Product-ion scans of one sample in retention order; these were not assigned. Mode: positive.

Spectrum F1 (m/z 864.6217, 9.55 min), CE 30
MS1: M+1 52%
big peaks (above 20% of base peak):
184.0733
mid-size peaks (5-20%):
806.5681
small peaks (below 5%):
124.9995 / 185.0766

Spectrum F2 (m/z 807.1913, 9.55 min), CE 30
big peaks (above 20% of base peak):
184.0733
small peaks (below 5%):
86.0963 / 124.9995 / 185.0765

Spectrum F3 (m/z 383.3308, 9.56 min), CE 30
big peaks (above 20% of base peak):
58.9337 / 75.9772 / 93.9973 / 276.7256 / 352.3269 / 383.3297

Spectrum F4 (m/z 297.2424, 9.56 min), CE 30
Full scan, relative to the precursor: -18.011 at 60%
big peaks (above 20% of base peak):
59.0230 / 146.0238 / 190.0327 / 201.0255

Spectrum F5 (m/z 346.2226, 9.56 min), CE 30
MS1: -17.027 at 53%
big peaks (above 20% of base peak):
53.7358 / 83.4776 / 154.2047 / 169.8356 / 267.1642 / 318.0626

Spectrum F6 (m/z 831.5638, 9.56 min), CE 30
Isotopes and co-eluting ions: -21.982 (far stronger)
big peaks (above 20% of base peak):
146.9824 / 184.0733 / 648.4965
mid-size peaks (5-20%):
646.4881 / 647.4945 / 771.4854 / 772.4868 / 831.5646
small peaks (below 5%):
148.9852 / 258.1530 / 263.2146 / 384.9041 / 767.3135

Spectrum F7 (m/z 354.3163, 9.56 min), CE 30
big peaks (above 20% of base peak):
55.4779 / 112.0833 / 218.1545

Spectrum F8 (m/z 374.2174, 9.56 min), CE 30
big peaks (above 20% of base peak):
140.0892 / 215.1437

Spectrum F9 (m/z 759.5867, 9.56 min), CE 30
big peaks (above 20% of base peak):
184.0733 / 185.0768 / 186.0784
mid-size peaks (5-20%):
570.5476
small peaks (below 5%):
186.8619 / 187.0811 / 191.0842 / 285.7589

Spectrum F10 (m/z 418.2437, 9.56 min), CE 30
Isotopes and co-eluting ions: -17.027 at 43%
big peaks (above 20% of base peak):
96.8303 / 193.6694 / 211.0772 / 232.1707 / 322.8046

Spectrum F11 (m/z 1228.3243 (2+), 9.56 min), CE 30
big peaks (above 20% of base peak):
232.6361 / 504.3457 / 524.3137 / 590.1217 / 825.5474 / 826.0401 / 844.5183 / 1228.3341

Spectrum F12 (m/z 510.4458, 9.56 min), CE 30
big peaks (above 20% of base peak):
272.8513 / 325.7939 / 368.9143 / 391.1772 / 403.7593 / 504.9380

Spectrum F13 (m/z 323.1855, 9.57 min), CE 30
big peaks (above 20% of base peak):
53.8850 / 79.7541 / 81.6017 / 93.6744 / 98.0745 / 102.5966 / 155.3203 / 171.3686 / 172.7816 / 201.8831 / 208.5878

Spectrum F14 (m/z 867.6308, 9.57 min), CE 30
big peaks (above 20% of base peak):
184.0732 / 185.0761 / 359.1630 / 847.4401
mid-size peaks (5-20%):
186.0768 / 265.9742

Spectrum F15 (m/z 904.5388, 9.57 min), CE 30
big peaks (above 20% of base peak):
115.9417 / 196.7660 / 245.9667 / 504.3461 / 622.2849 / 835.1699 / 844.5091 / 904.5362

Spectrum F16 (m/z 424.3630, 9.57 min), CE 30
big peaks (above 20% of base peak):
59.1917 / 89.0599 / 178.4941 / 352.4341

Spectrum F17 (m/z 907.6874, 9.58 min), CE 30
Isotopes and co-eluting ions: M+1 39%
big peaks (above 20% of base peak):
137.5157 / 142.9651 / 184.0734

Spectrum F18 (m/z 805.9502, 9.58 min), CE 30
big peaks (above 20% of base peak):
184.0734
small peaks (below 5%):
86.0963 / 124.9998

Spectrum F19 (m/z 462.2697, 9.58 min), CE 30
big peaks (above 20% of base peak):
51.1697 / 62.1400 / 74.7538 / 102.5669 / 357.3763 / 358.8550

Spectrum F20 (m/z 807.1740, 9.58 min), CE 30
big peaks (above 20% of base peak):
184.0734
small peaks (below 5%):
86.0964 / 124.9996 / 185.0766

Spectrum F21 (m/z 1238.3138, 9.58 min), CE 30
big peaks (above 20% of base peak):
184.0735 / 198.0901 / 504.3448 / 505.3488 / 524.3154 / 525.3246
mid-size peaks (5-20%):
189.0683

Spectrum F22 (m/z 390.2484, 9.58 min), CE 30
big peaks (above 20% of base peak):
61.5086 / 71.0854 / 145.0268 / 149.0233 / 180.2655 / 219.6213

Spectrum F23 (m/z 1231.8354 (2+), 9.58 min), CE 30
big peaks (above 20% of base peak):
645.4873 / 646.4868 / 769.4789 / 770.4829 / 828.5510 / 829.5534
mid-size peaks (5-20%):
184.0746 / 225.6776 / 350.9183 / 381.4964 / 623.5046 / 1359.9783

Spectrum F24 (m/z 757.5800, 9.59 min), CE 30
big peaks (above 20% of base peak):
184.0733
mid-size peaks (5-20%):
185.0767
small peaks (below 5%):
86.0963 / 124.9997

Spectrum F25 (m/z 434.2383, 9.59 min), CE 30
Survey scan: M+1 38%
big peaks (above 20% of base peak):
102.9453 / 171.3233 / 422.4409

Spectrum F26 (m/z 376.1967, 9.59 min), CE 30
big peaks (above 20% of base peak):
58.1920 / 72.1419 / 84.2755 / 91.4429 / 99.0445 / 116.9814 / 194.5054

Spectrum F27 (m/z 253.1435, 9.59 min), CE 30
big peaks (above 20% of base peak):
51.6302 / 52.7259 / 53.8229 / 54.1280 / 60.9392 / 64.1182 / 68.1550 / 70.4506 / 80.7241 / 89.2576 / 131.6484 / 179.0749 / 193.6232

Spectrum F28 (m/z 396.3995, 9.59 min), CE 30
big peaks (above 20% of base peak):
51.2611 / 59.0078 / 68.3980 / 72.6531 / 140.3130 / 144.8632 / 179.4752 / 208.4178 / 289.7139

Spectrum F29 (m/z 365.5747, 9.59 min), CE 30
big peaks (above 20% of base peak):
62.4273 / 70.2461 / 111.1165 / 248.8184

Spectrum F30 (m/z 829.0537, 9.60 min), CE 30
big peaks (above 20% of base peak):
146.9817 / 645.4852 / 646.4888 / 769.4775
mid-size peaks (5-20%):
339.2891 / 623.5027 / 770.4801
small peaks (below 5%):
93.0696 / 95.0854 / 107.0853 / 109.1007 / 117.0696 / 119.0853 / 121.1012 / 131.0854 / 147.9853 / 184.0734 / 340.2929 / 467.2523 / 487.2223 / 488.2253 / 624.5096

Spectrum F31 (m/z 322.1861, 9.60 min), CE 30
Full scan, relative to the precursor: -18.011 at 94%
big peaks (above 20% of base peak):
54.0325 / 71.6306 / 99.7170 / 109.3880 / 120.3342 / 233.3573

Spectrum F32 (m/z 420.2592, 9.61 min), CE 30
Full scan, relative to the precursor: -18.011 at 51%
big peaks (above 20% of base peak):
63.0122 / 241.0875 / 246.7716 / 389.0225

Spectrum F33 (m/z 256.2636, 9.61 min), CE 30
big peaks (above 20% of base peak):
50.3616 / 256.2642
mid-size peaks (5-20%):
72.2988 / 84.5473 / 106.1194 / 171.6857

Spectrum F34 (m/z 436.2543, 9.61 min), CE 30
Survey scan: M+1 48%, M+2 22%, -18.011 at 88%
big peaks (above 20% of base peak):
67.7301 / 86.8374 / 127.9683 / 149.0225

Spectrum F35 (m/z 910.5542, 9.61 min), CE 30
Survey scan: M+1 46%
big peaks (above 20% of base peak):
146.9822 / 184.0731 / 645.4857 / 769.4698 / 828.5476
mid-size peaks (5-20%):
123.9528 / 216.9734 / 232.1817

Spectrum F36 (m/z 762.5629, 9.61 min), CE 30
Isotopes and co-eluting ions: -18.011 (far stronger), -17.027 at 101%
big peaks (above 20% of base peak):
89.8253 / 131.7133 / 133.0528 / 184.0737 / 241.8439 / 279.5535

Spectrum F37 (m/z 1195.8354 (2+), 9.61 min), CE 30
big peaks (above 20% of base peak):
184.0735
mid-size peaks (5-20%):
178.9189 / 366.0092 / 410.6856 / 502.3302 / 524.3134 / 645.4852 / 689.6560 / 736.9151 / 1151.4917 / 1538.4185 / 1870.3303

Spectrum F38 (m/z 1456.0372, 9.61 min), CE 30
big peaks (above 20% of base peak):
184.0731
mid-size peaks (5-20%):
267.4693 / 395.8082 / 712.3841

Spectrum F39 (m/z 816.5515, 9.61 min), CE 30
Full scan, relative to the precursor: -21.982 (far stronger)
big peaks (above 20% of base peak):
86.0962 / 146.9815 / 184.0731 / 633.4844 / 757.4761 / 816.5575
mid-size peaks (5-20%):
276.1508 / 453.2339 / 489.2419 / 611.5065 / 621.4874 / 634.4913 / 645.4851 / 675.5220 / 769.4724

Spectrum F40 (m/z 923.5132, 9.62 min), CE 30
big peaks (above 20% of base peak):
184.0731
mid-size peaks (5-20%):
102.0917 / 300.0154 / 301.0150 / 504.3438 / 524.3169 / 806.5773
small peaks (below 5%):
202.1076 / 361.6704 / 367.2654 / 538.2119

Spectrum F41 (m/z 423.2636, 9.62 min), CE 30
big peaks (above 20% of base peak):
68.8760 / 71.6060 / 77.5558 / 80.0321 / 81.5292 / 144.0085 / 341.1790

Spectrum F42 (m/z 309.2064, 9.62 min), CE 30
big peaks (above 20% of base peak):
69.5791 / 89.5774 / 100.4575

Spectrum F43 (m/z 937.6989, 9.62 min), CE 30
big peaks (above 20% of base peak):
184.0726
mid-size peaks (5-20%):
284.9707 / 383.9159 / 404.0104 / 866.0297

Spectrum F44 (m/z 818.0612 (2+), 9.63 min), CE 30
big peaks (above 20% of base peak):
184.0732 / 634.4881
mid-size peaks (5-20%):
524.3118 / 601.5212 / 612.5048 / 635.4926 / 645.4886 / 646.4849 / 758.4725 / 769.4732 / 828.5526 / 829.5544
small peaks (below 5%):
165.4861 / 185.0771 / 381.3159 / 448.9405 / 504.3478 / 633.4800 / 659.9785 / 759.4826

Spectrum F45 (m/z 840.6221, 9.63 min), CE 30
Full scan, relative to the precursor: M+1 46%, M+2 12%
big peaks (above 20% of base peak):
184.0731
mid-size peaks (5-20%):
782.5729
small peaks (below 5%):
87.8896 / 94.0436 / 184.0425 / 558.8296

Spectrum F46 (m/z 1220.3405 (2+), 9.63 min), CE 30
big peaks (above 20% of base peak):
184.0733 / 621.4927 / 645.4834 / 646.4923 / 769.4780 / 770.4814 / 828.5547 / 829.5575
mid-size peaks (5-20%):
186.8764 / 354.3677 / 524.3146 / 547.6629 / 851.8128 / 901.1774

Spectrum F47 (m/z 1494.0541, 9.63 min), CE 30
big peaks (above 20% of base peak):
184.0730
mid-size peaks (5-20%):
180.0920 / 272.9826 / 302.9854 / 1473.8904

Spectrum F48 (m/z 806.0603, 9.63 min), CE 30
big peaks (above 20% of base peak):
184.0734
small peaks (below 5%):
86.0962 / 124.9996

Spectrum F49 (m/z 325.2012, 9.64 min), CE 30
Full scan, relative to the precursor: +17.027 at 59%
big peaks (above 20% of base peak):
58.9453 / 91.4198 / 205.0794 / 213.5880 / 257.9176

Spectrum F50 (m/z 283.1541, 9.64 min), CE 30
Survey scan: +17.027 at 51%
big peaks (above 20% of base peak):
74.2579 / 81.9997 / 82.7626 / 92.6199 / 105.8518 / 142.2130 / 194.5718 / 209.5604 / 227.5471

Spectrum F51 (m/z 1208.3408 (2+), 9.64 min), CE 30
big peaks (above 20% of base peak):
184.0728 / 645.4847
mid-size peaks (5-20%):
192.1226 / 227.6884 / 469.8952 / 502.3293 / 554.5114 / 646.4918 / 804.5433 / 828.5363 / 829.5529 / 1995.4175 / 2366.1118

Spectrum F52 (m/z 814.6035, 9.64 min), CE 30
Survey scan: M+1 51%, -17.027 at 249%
big peaks (above 20% of base peak):
86.0961 / 184.0733
mid-size peaks (5-20%):
101.0242 / 355.1827

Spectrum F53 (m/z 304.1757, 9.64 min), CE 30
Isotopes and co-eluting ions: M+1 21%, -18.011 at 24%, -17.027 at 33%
big peaks (above 20% of base peak):
67.7221 / 147.9428 / 192.8692 / 241.1767

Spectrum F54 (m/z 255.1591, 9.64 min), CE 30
big peaks (above 20% of base peak):
58.1143 / 67.1148 / 69.2582 / 70.5711 / 76.5387 / 89.8212 / 220.9508

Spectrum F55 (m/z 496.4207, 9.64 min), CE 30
big peaks (above 20% of base peak):
64.9797 / 89.0593 / 133.0865 / 432.7746 / 471.2667

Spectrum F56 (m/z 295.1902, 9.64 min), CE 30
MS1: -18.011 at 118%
big peaks (above 20% of base peak):
81.4403 / 83.5716 / 180.7549 / 215.4608 / 223.3094 / 278.3148

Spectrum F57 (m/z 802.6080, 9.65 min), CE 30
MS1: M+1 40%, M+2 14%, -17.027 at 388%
big peaks (above 20% of base peak):
184.0732
mid-size peaks (5-20%):
86.0963 / 619.4708 / 744.5606
small peaks (below 5%):
204.9447

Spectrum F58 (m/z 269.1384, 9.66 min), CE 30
big peaks (above 20% of base peak):
51.0013 / 56.0359 / 137.0079 / 266.1606

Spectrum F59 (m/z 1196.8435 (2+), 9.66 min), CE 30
big peaks (above 20% of base peak):
184.0730
mid-size peaks (5-20%):
171.7133 / 502.3328 / 531.8710 / 621.4883 / 745.4881 / 804.5560 / 806.5543 / 944.0697 / 1373.2533

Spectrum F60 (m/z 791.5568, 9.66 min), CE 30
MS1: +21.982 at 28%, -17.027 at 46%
big peaks (above 20% of base peak):
146.9823 / 184.0732 / 575.4960
mid-size peaks (5-20%):
182.7224 / 244.6269

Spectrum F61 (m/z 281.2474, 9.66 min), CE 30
big peaks (above 20% of base peak):
53.0699 / 102.9230 / 129.8459 / 257.2909

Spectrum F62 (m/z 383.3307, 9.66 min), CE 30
big peaks (above 20% of base peak):
53.3503 / 75.6715 / 103.1807 / 113.8097 / 118.8149 / 127.6531 / 172.3307 / 296.3739 / 383.3335
mid-size peaks (5-20%):
79.0901

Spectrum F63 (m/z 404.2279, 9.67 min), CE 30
big peaks (above 20% of base peak):
141.6697 / 170.9848 / 282.5618 / 343.3102

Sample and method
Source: Caenorhabditis elegans
Instrument: Thermo Orbitrap ID-X Tribrid
Sample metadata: method: positive mode lipidomics, C18; medium: NGM plates with OP50, 51 mM NaCl; time: day 1 adult; genotype: osm-8(dr170) ptr-23(dr180) double mutant; material: whole worms (day 1 adults); sample source: C.Elegans tissue
Project: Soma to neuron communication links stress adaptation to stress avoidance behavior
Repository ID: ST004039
